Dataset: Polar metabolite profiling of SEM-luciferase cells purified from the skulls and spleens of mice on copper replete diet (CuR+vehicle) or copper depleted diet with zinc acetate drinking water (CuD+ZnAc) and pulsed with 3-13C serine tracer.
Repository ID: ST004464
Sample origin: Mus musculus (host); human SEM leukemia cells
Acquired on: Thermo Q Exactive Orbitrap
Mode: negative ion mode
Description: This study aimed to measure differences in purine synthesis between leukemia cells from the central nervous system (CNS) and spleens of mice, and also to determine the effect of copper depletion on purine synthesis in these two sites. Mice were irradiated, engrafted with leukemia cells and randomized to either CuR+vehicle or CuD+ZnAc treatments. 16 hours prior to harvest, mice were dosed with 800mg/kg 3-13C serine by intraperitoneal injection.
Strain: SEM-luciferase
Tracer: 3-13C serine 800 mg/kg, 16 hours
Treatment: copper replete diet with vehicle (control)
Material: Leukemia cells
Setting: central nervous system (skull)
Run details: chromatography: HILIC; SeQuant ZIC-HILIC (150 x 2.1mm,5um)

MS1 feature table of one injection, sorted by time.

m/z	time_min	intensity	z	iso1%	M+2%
141.985	3.98	2.9e6	-	-	-
88.107	4.00	3.7e6	-	-	-
214.995	4.00	3.4e6	-	-	-
173.007	4.01	3.4e6	-	-	-
154.994	4.05	2.7e6	-	-	-
189.979	4.07	3.0e6	-	-	-
243.985	4.07	2.8e6	-	-	-
813.927	4.09	2.7e6	-	-	-
84.975	4.11	3.4e6	-	-	-
188.984	4.15	4.3e6	-	-	-
88.105	4.15	4.0e6	-	-	-
197.983	4.17	4.6e6	-	-	-
241.975	4.17	2.7e6	-	-	-
178.988	4.19	2.7e6	-	-	-
217.982	4.23	2.8e6	-	-	-
94.996	4.23	2.5e6	-	-	-
277.990	4.24	4.1e6	-	-	-
140.990	4.24	3.4e6	-	-	-
201.997	4.24	2.5e6	-	-	-
129.020	4.26	3.4e6	-	-	-
262.989	4.28	4.3e6	-	-	-
91.717	4.28	3.4e6	-	-	-
88.108	4.30	2.8e6	-	-	-
257.956	4.34	3.0e6	-	-	-
394.754	4.36	4.4e6	-	-	-
395.172	4.36	3.9e6	-	-	-
154.004	4.36	3.7e6	-	-	-
241.975	4.36	2.5e6	-	-	-
156.001	4.40	2.8e6	-	-	-
258.008	4.42	3.8e6	-	-	-
176.984	4.42	3.5e6	-	-	-
220.974	4.42	2.8e6	-	-	-
263.973	4.42	2.6e6	-	-	-
219.983	4.42	2.6e6	-	-	-
214.996	4.44	2.9e6	-	-	-
184.023	4.45	3.3e6	-	-	-
257.952	4.45	3.0e6	-	-	-
178.987	4.45	2.7e6	-	-	-
200.014	4.49	3.2e6	-	-	-
261.991	4.49	3.0e6	-	-	-
228.008	4.49	2.5e6	-	-	-
189.980	4.49	2.3e6	-	-	-
262.984	4.51	3.3e6	-	-	-
103.040	4.51	3.2e6	-	-	-
138.992	4.51	3.0e6	-	-	-
198.015	4.51	2.5e6	-	-	-
92.998	4.51	2.1e6	-	-	-
141.985	4.51	2.0e6	-	-	-
258.004	4.53	4.5e6	-	-	-
218.990	4.53	2.8e6	-	-	-
379.008	4.53	2.6e6	-	-	-
168.046	4.53	2.4e6	-	-	-
299.035	4.53	2.0e6	-	-	-
140.991	4.53	2.0e6	-	-	-
138.002	4.55	3.3e6	-	-	-
167.005	4.55	3.0e6	-	-	-
131.091	4.55	2.2e6	-	-	-
199.992	4.55	2.1e6	-	-	-
259.964	4.55	2.0e6	-	-	-
156.996	4.55	1.6e6	-	-	-
576.770	4.55	1.6e6	-	-	-
164.072	4.57	3.6e6	-	-	-
422.998	4.57	2.1e6	-	-	-
335.018	4.57	2.0e6	-	-	-
111.986	4.57	2.0e6	-	-	-
123.009	4.57	1.9e6	-	-	-
174.015	4.57	1.4e6	-	-	-
138.989	4.59	4.7e6	-	-	-
226.010	4.59	2.8e6	-	-	-
126.968	4.59	2.4e6	-	-	-
394.758	4.59	2.2e6	-	-	-
142.963	4.59	2.1e6	-	-	-
297.154	4.59	1.8e6	-	-	-
84.975	4.59	1.6e6	-	-	-
218.975	4.59	1.3e6	-	-	-
120.999	4.61	3.3e6	-	-	-
136.994	4.61	1.5e6	-	-	-
813.928	4.63	3.8e6	1	72	-
205.982	4.63	2.1e6	-	-	-
91.717	4.63	1.6e6	-	-	-
99.009	4.63	1.6e6	-	-	-
305.980	4.63	1.3e6	-	-	-
257.960	4.65	4.6e6	-	-	-
228.951	4.65	3.3e6	-	-	-
394.924	4.65	2.7e6	-	-	-
721.162	4.65	2.5e6	-	-	-
822.914	4.66	2.1e6	-	-	-
220.974	4.66	1.3e6	-	-	-
154.982	4.66	1.1e6	-	-	-
116.072	4.68	2.1e6	-	-	-
173.007	4.68	1.6e6	-	-	-
177.002	4.68	1.5e6	-	-	-
105.022	4.68	1.2e6	-	-	-
270.043	4.70	2.0e6	-	-	-
178.073	4.70	1.2e6	-	-	-
196.041	4.70	9.8e5	-	-	-
258.004	4.72	2.5e6	-	-	-
262.989	4.74	1.4e6	-	-	-
230.009	4.74	1.1e6	-	-	-
490.261	4.74	1.0e6	-	-	-
